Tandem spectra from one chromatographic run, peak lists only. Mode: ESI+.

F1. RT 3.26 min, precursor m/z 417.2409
#	mass/charge	I(rel)
1	87.041	55
2	89.058	999
3	102.066	72
4	131.070	51
5	133.085	728
6	144.077	395
7	146.095	58
8	166.090	500
9	177.113	397
10	188.104	207
11	199.123	50
12	210.117	168
13	221.133	86
14	243.158	50
15	254.141	49
16	406.251	61
17	415.188	49
18	417.242	81

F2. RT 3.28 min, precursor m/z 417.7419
#	mass/charge	I(rel)
1	87.041	276
2	89.058	919
3	90.060	174
4	119.863	139
5	131.070	177
6	133.085	836
7	134.092	198
8	144.076	640
9	146.094	201
10	156.070	123
11	166.089	589
12	177.113	951
13	188.103	999
14	190.209	123
15	210.120	458
16	221.143	195
17	222.140	150
18	232.127	217

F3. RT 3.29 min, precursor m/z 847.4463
#	mass/charge	I(rel)
1	135.117	92
2	194.130	83
3	221.096	95
4	249.163	89
5	251.229	101
6	359.382	83
7	462.892	83
8	485.419	104
9	503.174	86
10	570.882	83
11	599.445	86
12	641.211	107
13	666.745	83
14	755.170	101
15	783.107	138
16	843.483	173
17	843.540	98
18	847.449	999

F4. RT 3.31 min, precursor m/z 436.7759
#	mass/charge	I(rel)
1	87.046	186
2	89.058	999
3	102.069	109
4	133.085	851
5	134.088	229
6	144.078	275
7	146.094	137
8	155.098	257
9	166.091	328
10	168.108	142
11	177.113	676
12	188.102	142
13	199.121	165
14	210.117	129
15	221.138	620
16	232.129	105
17	397.246	114
18	435.226	504

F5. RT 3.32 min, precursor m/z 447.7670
#	mass/charge	I(rel)
1	89.059	932
2	133.087	999
3	144.075	148
4	166.091	368
5	177.112	459
6	188.101	490
7	207.052	82
8	210.114	201
9	221.140	103
10	232.135	101
11	254.145	222
12	261.131	96
13	378.165	84
14	428.781	146
15	436.769	114
16	437.280	85
17	439.254	970
18	439.753	201

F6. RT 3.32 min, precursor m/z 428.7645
#	mass/charge	I(rel)
1	80.053	160
2	89.058	999
3	102.066	41
4	117.087	44
5	124.080	203
6	131.071	55
7	133.086	990
8	134.088	40
9	146.097	113
10	155.100	340
11	164.106	66
12	166.088	34
13	177.113	746
14	199.124	203
15	219.123	76
16	221.141	159
17	243.154	138
18	327.203	44

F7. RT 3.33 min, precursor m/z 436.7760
#	mass/charge	I(rel)
1	80.051	175
2	89.058	999
3	90.060	107
4	102.066	120
5	103.036	168
6	131.069	96
7	133.085	887
8	144.078	264
9	155.098	247
10	166.092	197
11	177.112	791
12	184.099	103
13	199.126	426
14	207.121	116
15	221.139	131
16	232.130	142
17	243.151	195
18	435.225	258

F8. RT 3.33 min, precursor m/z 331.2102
#	mass/charge	I(rel)
1	80.055	40
2	115.958	44
3	125.967	16
4	159.122	24
5	207.120	22
6	209.976	17
7	215.125	19
8	243.969	21
9	245.063	17
10	254.058	20
11	257.121	23
12	288.861	19
13	293.185	23
14	307.805	14
15	309.203	23
16	316.888	30
17	329.191	141
18	331.210	999

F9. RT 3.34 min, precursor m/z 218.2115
#	mass/charge	I(rel)
1	88.074	165
2	95.084	52
3	106.084	72
4	116.062	66
5	124.993	60
6	128.065	50
7	135.076	78
8	145.989	48
9	165.021	33
10	165.094	78
11	176.920	50
12	185.086	37
13	189.085	37
14	196.107	41
15	197.069	35
16	200.195	37
17	201.205	105
18	218.213	999

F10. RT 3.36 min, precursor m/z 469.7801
#	mass/charge	I(rel)
1	89.058	999
2	133.085	692
3	144.078	253
4	166.091	319
5	177.112	278
6	188.106	221
7	210.117	114
8	221.139	223
9	232.128	241
10	254.138	137
11	276.158	191
12	277.097	162
13	353.211	118
14	450.268	121
15	458.796	164
16	460.313	121
17	461.270	653
18	461.765	196

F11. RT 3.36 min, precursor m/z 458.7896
#	mass/charge	I(rel)
1	87.041	175
2	89.058	920
3	131.070	175
4	133.085	999
5	144.077	224
6	155.100	201
7	166.091	320
8	177.111	528
9	188.104	79
10	199.128	114
11	221.138	179
12	232.135	135
13	243.152	230
14	265.156	85
15	331.171	100
16	384.233	79
17	450.274	138
18	457.236	210

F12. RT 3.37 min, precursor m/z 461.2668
#	mass/charge	I(rel)
1	87.040	90
2	89.058	999
3	133.086	663
4	134.087	110
5	144.078	149
6	155.097	92
7	166.091	341
8	177.112	390
9	188.101	183
10	199.127	110
11	210.118	174
12	221.136	177
13	232.134	138
14	243.150	102
15	265.168	99
16	266.172	73
17	287.182	72
18	450.286	100

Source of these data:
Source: Homo sapiens
Instrument: maXis impact HD
Material: stool (fecal swab)
Extract: 90% ethanol-water
Method: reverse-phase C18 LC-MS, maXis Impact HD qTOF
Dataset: American Gut Phase 1 - Metabolomics
